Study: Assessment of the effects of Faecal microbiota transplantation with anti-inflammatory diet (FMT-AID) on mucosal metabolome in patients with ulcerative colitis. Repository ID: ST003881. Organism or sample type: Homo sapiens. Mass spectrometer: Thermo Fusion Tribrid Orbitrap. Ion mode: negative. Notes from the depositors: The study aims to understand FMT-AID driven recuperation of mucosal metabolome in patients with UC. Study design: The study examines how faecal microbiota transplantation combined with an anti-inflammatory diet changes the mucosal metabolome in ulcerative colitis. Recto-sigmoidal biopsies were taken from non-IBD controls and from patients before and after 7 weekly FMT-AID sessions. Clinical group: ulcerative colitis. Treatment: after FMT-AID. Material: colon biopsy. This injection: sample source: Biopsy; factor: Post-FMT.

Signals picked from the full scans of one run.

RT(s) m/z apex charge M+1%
24 439.888 8.1e3 - -
24 490.818 8.0e3 - -
24 209.919 7.4e3 - -
24 235.933 6.8e3 - -
24 314.874 6.8e3 - -
24 392.870 6.2e3 - -
24 73.970 6.2e3 - -
24 340.860 5.9e3 - -
24 287.913 5.9e3 - -
24 91.099 5.6e3 - -
26 160.935 1.0e5 - -
26 114.934 9.2e4 - -
26 134.895 3.7e4 - -
26 209.927 2.5e4 - -
26 159.939 2.4e4 - -
26 278.853 1.1e4 - -
26 350.858 9.2e3 - -
26 213.888 9.2e3 - -
26 185.916 6.2e3 - -
28 225.897 8.4e4 - -
28 365.884 5.4e4 - -
28 197.902 4.5e4 - -
28 246.887 4.4e4 - -
28 291.884 2.9e4 - -
28 142.929 1.2e4 - -
28 433.871 1.2e4 - -
28 116.943 9.3e3 - -
28 241.900 8.6e3 - -
28 267.848 8.0e3 - -
30 132.923 8.7e4 - -
30 304.914 7.8e4 - -
30 116.921 3.0e4 - -
30 114.989 2.6e4 - -
30 101.934 2.5e4 - -
30 133.923 1.0e4 - -
33 173.007 9.3e4 - -
33 384.935 7.1e4 - -
33 326.902 6.7e4 - -
33 446.903 3.9e4 - -
35 157.012 5.5e4 - -
